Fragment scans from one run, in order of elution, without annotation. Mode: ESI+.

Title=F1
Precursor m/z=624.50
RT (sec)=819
#Mass,Intensity
610.182,999
607.283,954
355.069,556
611.183,480
612.181,431
608.290,349
356.069,221
609.300,203
613.185,198
221.084,183
357.069,160
614.174,135
431.258,132
605.345,103
$$$$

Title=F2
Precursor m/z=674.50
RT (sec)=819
#Mass,Intensity
657.242,999
429.082,965
662.332,484
341.020,462
355.069,433
366.134,400
657.311,393
654.338,390
651.271,389
670.300,379
663.453,377
431.087,376
430.079,347
658.227,321
$$$$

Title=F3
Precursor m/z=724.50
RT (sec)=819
#Mass,Intensity
715.298,999
675.310,773
712.344,693
710.336,630
184.073,621
711.310,606
701.374,589
702.389,587
716.310,569
703.574,548
676.305,516
707.423,403
300.197,357
713.352,346
$$$$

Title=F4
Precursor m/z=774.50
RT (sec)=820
#Mass,Intensity
760.220,999
758.222,935
765.418,897
429.255,831
770.336,597
445.239,519
761.248,446
759.217,379
761.371,339
281.057,323
760.419,320
693.395,304
771.903,297
766.365,296
$$$$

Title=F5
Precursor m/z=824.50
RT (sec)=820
#Mass,Intensity
429.263,999
816.438,645
445.233,510
430.267,401
820.423,398
818.424,336
814.396,306
807.502,305
808.574,275
818.733,275
813.376,274
810.955,274
803.987,272
811.357,243
$$$$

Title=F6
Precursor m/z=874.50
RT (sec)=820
#Mass,Intensity
445.233,999
859.460,503
446.231,422
861.019,420
869.405,393
868.365,390
861.447,356
856.971,355
855.204,355
685.371,349
734.355,347
865.460,343
857.457,341
852.575,339
$$$$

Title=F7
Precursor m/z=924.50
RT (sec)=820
#Mass,Intensity
921.632,999
912.870,708
908.534,664
915.989,664
914.675,626
903.580,618
909.755,582
890.932,573
696.355,565
911.626,563
913.408,522
913.986,521
814.500,509
924.512,504
$$$$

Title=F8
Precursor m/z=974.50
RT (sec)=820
#Mass,Intensity
657.244,999
366.136,995
957.907,693
972.583,674
952.403,665
972.469,647
954.884,641
951.469,640
958.147,640
951.810,639
966.532,618
961.553,617
971.990,591
969.406,588
$$$$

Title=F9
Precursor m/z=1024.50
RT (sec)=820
#Mass,Intensity
1017.172,999
657.232,746
204.088,651
1009.759,602
366.139,592
1002.412,579
1011.201,560
1007.098,557
1008.113,540
1011.531,540
1022.038,521
1010.417,519
1001.531,516
1002.232,459
$$$$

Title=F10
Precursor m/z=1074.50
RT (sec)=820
#Mass,Intensity
657.233,999
1063.808,694
1053.259,609
366.138,570
1068.420,512
274.094,474
1069.023,473
1056.477,470
1069.285,434
1054.128,431
1050.450,430
1056.882,394
1051.627,393
1054.536,392
$$$$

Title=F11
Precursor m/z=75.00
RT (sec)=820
#Mass,Intensity
59.049,999
53.002,180
69.048,123
61.032,120
53.038,81
70.065,72
60.047,69
55.055,69
58.070,67
67.055,66
60.081,48
72.079,47
$$$$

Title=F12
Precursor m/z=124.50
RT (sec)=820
#Mass,Intensity
118.087,999
58.065,597
59.048,396
114.090,219
121.027,211
91.054,191
59.072,189
73.063,179
122.097,152
65.038,151
72.080,113
55.054,103
106.067,92
108.076,88
$$$$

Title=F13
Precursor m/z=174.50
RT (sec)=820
#Mass,Intensity
149.023,999
161.096,643
163.038,493
135.041,490
170.094,412
121.102,385
117.067,369
135.110,368
77.037,308
133.065,283
171.102,275
105.068,270
67.053,259
150.028,258
$$$$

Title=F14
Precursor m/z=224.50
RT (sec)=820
#Mass,Intensity
175.148,999
95.084,900
193.157,779
109.100,633
81.069,477
211.168,475
67.053,409
133.101,409
83.085,359
149.022,344
55.054,336
119.083,319
205.158,238
69.070,226
$$$$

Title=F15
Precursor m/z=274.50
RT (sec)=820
#Mass,Intensity
149.024,999
201.047,766
266.154,300
150.028,163
202.050,108
173.052,98
250.181,96
205.087,57
256.302,56
163.150,50
267.155,47
270.285,47
121.104,42
$$$$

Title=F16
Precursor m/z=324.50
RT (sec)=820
#Mass,Intensity
240.234,999
320.294,182
315.237,179
241.236,166
112.894,125
283.173,114
163.147,105
287.239,77
299.201,72
284.185,66
317.055,66
121.104,63
297.224,62
321.298,61
$$$$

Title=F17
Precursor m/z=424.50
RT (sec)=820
#Mass,Intensity
407.278,999
353.247,893
389.270,727
371.256,508
303.232,339
419.184,276
335.234,259
408.283,231
354.252,229
417.209,211
372.264,180
223.136,170
409.172,161
390.276,157
$$$$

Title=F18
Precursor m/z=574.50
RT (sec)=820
#Mass,Intensity
357.279,999
279.091,330
552.326,268
559.313,194
551.318,162
553.341,158
533.310,151
534.309,142
558.274,141
358.285,137
569.341,134
565.270,120
562.323,119
569.287,116
$$$$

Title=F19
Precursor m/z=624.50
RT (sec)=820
#Mass,Intensity
610.178,999
607.285,567
355.068,549
611.191,518
612.188,401
609.302,260
613.179,223
356.073,217
608.287,213
221.088,164
357.067,146
431.257,124
613.305,120
281.053,105
$$$$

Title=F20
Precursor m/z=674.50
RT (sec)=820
#Mass,Intensity
429.090,999
657.235,979
668.367,817
657.346,720
341.020,705
343.016,556
430.097,507
658.301,489
355.067,462
357.086,428
665.320,397
300.204,393
366.144,381
250.179,374
$$$$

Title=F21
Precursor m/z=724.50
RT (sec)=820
#Mass,Intensity
715.302,999
675.310,625
703.570,617
184.074,497
710.415,493
721.344,479
300.202,472
713.326,453
712.347,434
710.377,414
677.314,406
708.438,369
706.146,369
722.413,333
$$$$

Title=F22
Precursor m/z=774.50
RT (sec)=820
#Mass,Intensity
759.234,999
764.417,978
760.212,791
763.397,726
429.258,718
758.217,650
771.346,634
768.441,632
769.331,560
760.582,420
762.387,418
755.326,415
766.502,372
761.394,370
$$$$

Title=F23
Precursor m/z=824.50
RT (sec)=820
#Mass,Intensity
429.266,999
809.430,983
815.064,578
803.417,538
805.352,521
805.545,521
816.431,502
814.459,482
808.597,461
806.592,460
811.399,424
822.409,409
445.237,373
430.261,366
$$$$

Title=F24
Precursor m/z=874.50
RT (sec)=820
#Mass,Intensity
445.235,999
861.297,786
858.378,785
864.968,681
860.434,618
855.040,593
852.711,592
366.140,590
575.261,577
808.422,548
852.589,533
852.878,533
446.245,531
868.732,508
$$$$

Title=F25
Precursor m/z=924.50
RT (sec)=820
#Mass,Intensity
908.203,999
909.479,945
909.305,863
917.571,787
918.251,781
879.437,764
692.376,759
912.007,670
913.306,668
710.343,641
911.685,614
911.523,587
911.085,561
828.257,561
$$$$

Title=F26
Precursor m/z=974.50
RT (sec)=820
#Mass,Intensity
952.735,999
970.721,979
950.481,907
964.826,853
970.184,796
971.259,796
366.138,791
916.164,744
972.012,735
972.126,732
958.151,731
972.715,731
959.818,727
763.377,701
$$$$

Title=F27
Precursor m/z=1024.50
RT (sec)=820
#Mass,Intensity
366.137,999
1016.345,802
1002.880,709
1021.625,693
1008.066,686
1022.053,666
1011.871,661
1013.657,661
1004.462,655
944.150,635
1014.126,606
1009.625,606
1015.443,606
1007.384,601
$$$$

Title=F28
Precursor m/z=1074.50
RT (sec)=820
#Mass,Intensity
657.228,999
366.141,953
1063.135,782
1055.575,675
1052.475,608
1061.265,590
1065.621,568
1044.750,559
1066.380,546
1054.261,544
1066.071,524
1061.029,522
1063.951,521
1051.527,520
$$$$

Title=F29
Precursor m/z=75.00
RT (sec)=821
#Mass,Intensity
59.049,999
69.044,177
60.048,79
53.001,70
61.033,68
60.078,57
51.024,52
67.054,48
65.038,47
58.062,46
$$$$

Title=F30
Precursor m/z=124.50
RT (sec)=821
#Mass,Intensity
118.084,999
58.064,398
59.048,396
73.065,243
65.038,187
59.069,165
114.090,150
121.026,145
55.053,143
122.098,131
108.081,123
91.055,113
72.080,97
95.056,90
$$$$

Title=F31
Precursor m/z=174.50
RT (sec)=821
#Mass,Intensity
149.023,999
135.042,819
157.093,751
91.053,722
117.067,699
77.038,626
93.065,595
133.029,595
131.078,593
67.053,563
105.069,559
145.069,520
163.038,494
133.062,480
$$$$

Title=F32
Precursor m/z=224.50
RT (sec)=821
#Mass,Intensity
175.149,999
95.086,986
193.160,687
67.055,609
81.070,570
211.170,514
109.102,492
55.055,408
149.023,307
83.086,288
133.102,267
205.161,241
69.070,234
119.087,226
$$$$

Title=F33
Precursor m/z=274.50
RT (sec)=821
#Mass,Intensity
149.024,999
201.047,826
266.157,217
202.051,150
173.053,122
121.029,98
150.027,76
250.180,68
171.035,54
57.071,44
163.149,42
$$$$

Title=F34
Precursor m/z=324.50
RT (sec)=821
#Mass,Intensity
240.234,999
320.296,272
241.237,175
315.236,153
318.279,134
299.199,116
283.176,112
112.895,101
273.206,92
297.219,91
163.146,82
284.178,75
301.144,70
301.206,70
$$$$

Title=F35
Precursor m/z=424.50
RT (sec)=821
#Mass,Intensity
407.277,999
353.247,929
371.255,787
389.268,775
303.231,406
419.186,367
335.238,342
390.271,290
179.106,256
343.262,232
354.249,229
417.202,221
122.025,219
408.280,194
$$$$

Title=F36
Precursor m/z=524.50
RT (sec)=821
#Mass,Intensity
281.052,999
503.113,467
518.325,428
279.098,316
282.052,286
266.150,273
519.139,269
300.199,235
520.142,233
223.132,217
250.175,215
504.106,212
317.050,189
505.105,181
$$$$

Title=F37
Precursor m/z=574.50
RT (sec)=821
#Mass,Intensity
357.279,999
279.094,496
569.334,265
415.288,205
552.334,192
358.280,184
551.334,177
559.260,173
339.269,166
568.350,159
557.078,157
533.317,145
553.215,143
317.048,142
$$$$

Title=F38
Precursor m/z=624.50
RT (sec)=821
#Mass,Intensity
610.179,999
355.069,842
607.290,621
612.177,421
611.193,333
356.072,210
266.999,196
613.185,176
608.291,175
221.083,156
357.061,152
281.050,150
613.312,106
431.249,105
$$$$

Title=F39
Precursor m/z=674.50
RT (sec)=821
#Mass,Intensity
429.092,999
355.067,756
430.088,753
657.241,589
656.399,512
250.180,504
661.300,494
341.016,466
665.253,457
659.433,418
221.080,364
654.367,360
431.087,354
665.331,343
$$$$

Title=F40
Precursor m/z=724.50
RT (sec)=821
#Mass,Intensity
715.292,999
675.293,745
703.567,639
184.075,417
716.298,355
711.357,352
704.587,298
684.190,292
712.348,271
703.284,269
701.430,244
300.206,213
112.897,191
707.318,189
$$$$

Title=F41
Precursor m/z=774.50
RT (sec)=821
#Mass,Intensity
758.219,999
761.420,660
761.214,386
429.266,366
760.208,288
770.407,288
755.436,255
764.363,229
770.449,216
757.462,214
754.426,214
759.209,214
217.084,207
505.104,199
$$$$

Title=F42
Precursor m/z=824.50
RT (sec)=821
#Mass,Intensity
429.262,999
810.479,908
809.934,677
803.314,671
806.359,561
445.236,550
818.461,547
815.722,521
804.254,474
806.566,411
821.381,392
800.499,390
798.375,386
430.274,349
$$$$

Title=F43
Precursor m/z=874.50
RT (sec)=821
#Mass,Intensity
865.464,999
445.236,828
867.478,828
853.525,739
856.463,529
852.954,528
446.237,476
854.660,465
854.923,446
666.494,409
870.064,382
600.459,354
477.243,348
871.977,340
$$$$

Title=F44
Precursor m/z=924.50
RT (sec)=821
#Mass,Intensity
752.350,999
694.372,966
692.361,965
778.439,841
710.395,832
922.466,790
915.946,787
913.803,786
884.511,774
657.245,773
915.493,749
909.518,748
810.282,740
922.775,711
$$$$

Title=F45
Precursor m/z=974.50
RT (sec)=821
#Mass,Intensity
969.078,999
972.313,872
657.226,828
956.009,788
366.142,768
966.228,766
955.111,765
952.471,730
274.093,720
957.541,630
948.914,629
972.027,609
964.131,577
968.338,557
$$$$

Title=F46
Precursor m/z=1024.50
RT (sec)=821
#Mass,Intensity
366.138,999
1003.773,855
657.227,849
1009.650,720
1022.408,545
1021.117,544
1010.416,488
1005.597,468
1010.234,467
1013.180,467
1008.037,466
1008.452,447
1006.308,428
1015.910,427
$$$$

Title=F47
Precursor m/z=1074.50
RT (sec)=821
#Mass,Intensity
657.234,999
366.136,703
1061.292,605
1050.773,563
1051.417,513
1072.837,501
1063.627,496
1052.132,445
1067.907,430
1068.081,426
204.085,415
1069.730,391
1068.387,391
1052.330,390
$$$$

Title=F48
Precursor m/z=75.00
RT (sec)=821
#Mass,Intensity
59.051,999
69.046,131
53.003,115
61.030,71
60.055,61
72.080,51
58.873,42
$$$$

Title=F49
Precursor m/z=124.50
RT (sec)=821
#Mass,Intensity
118.086,999
58.064,856
59.048,410
65.038,292
121.026,210
73.064,194
93.056,189
59.071,183
107.070,181
72.081,171
114.090,154
91.052,153
119.088,135
94.063,130
$$$$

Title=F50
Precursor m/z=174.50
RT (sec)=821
#Mass,Intensity
149.026,999
135.045,919
163.038,592
67.054,491
115.057,477
158.095,421
142.072,367
171.112,356
105.071,354
77.039,343
158.156,330
133.064,325
162.106,321
93.062,316
$$$$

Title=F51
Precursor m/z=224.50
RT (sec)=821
#Mass,Intensity
175.149,999
95.086,760
193.161,699
81.071,499
67.055,455
109.102,412
211.173,385
133.101,317
205.158,303
55.055,299
149.024,255
83.085,229
93.070,195
97.102,167
$$$$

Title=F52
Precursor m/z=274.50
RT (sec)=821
#Mass,Intensity
149.024,999
201.046,782
266.152,377
202.048,174
250.176,146
150.025,144
205.087,104
173.051,84
267.153,70
256.301,53
121.027,51
163.148,48
251.182,41
$$$$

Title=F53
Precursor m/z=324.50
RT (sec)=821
#Mass,Intensity
240.232,999
320.296,311
279.090,156
241.235,150
163.147,137
301.210,131
315.219,129
318.271,102
289.231,102
173.135,99
317.052,97
297.223,96
112.895,93
283.171,79
$$$$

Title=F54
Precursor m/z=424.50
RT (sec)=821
#Mass,Intensity
353.246,999
407.282,779
389.266,699
303.230,465
371.254,429
335.232,323
354.251,264
411.185,262
417.207,251
408.281,209
343.263,195
418.202,193
304.234,187
372.260,183
$$$$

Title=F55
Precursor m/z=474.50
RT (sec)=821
#Mass,Intensity
429.263,999
464.257,810
228.197,780
445.124,725
341.024,629
250.180,575
429.092,521
223.134,498
446.119,384
461.219,337
471.239,318
430.097,267
447.119,263
147.066,240
$$$$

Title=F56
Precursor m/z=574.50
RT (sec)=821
#Mass,Intensity
357.277,999
569.326,284
279.093,281
553.320,259
358.285,158
552.328,155
375.291,135
534.315,118
562.328,118
557.258,112
533.305,110
317.049,104
554.333,104
515.217,87
$$$$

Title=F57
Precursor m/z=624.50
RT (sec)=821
#Mass,Intensity
610.182,999
355.070,588
611.179,468
612.183,419
607.282,310
356.067,280
613.183,224
609.303,217
608.292,159
221.086,146
281.048,145
357.068,139
267.001,107
295.101,74
$$$$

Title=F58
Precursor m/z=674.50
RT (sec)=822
#Mass,Intensity
657.325,999
656.361,759
657.228,699
429.086,577
341.013,503
430.089,423
355.070,362
652.433,345
655.321,332
666.282,317
656.435,314
295.101,306
660.323,286
112.895,276
$$$$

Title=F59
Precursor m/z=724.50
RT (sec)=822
#Mass,Intensity
703.579,999
715.302,975
184.076,730
675.305,615
716.295,599
710.349,500
722.329,455
701.389,450
721.340,439
713.360,418
676.295,410
714.375,354
702.430,338
707.346,337
$$$$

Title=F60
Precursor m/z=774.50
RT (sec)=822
#Mass,Intensity
765.362,999
758.221,813
766.355,662
429.260,659
752.378,657
761.218,480
760.599,454
753.333,451
112.892,450
184.074,448
760.242,420
760.030,420
754.302,418
759.229,391
$$$$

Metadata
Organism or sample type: Homo sapiens
MS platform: TripleTOF 5600+
Sample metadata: clinical group: NASH without carcinoma; material: serum; method: SWATH positive mode
Study: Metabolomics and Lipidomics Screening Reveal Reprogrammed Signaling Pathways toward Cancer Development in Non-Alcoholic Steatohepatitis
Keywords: NASH, HCC, Cancer, Metabolomics
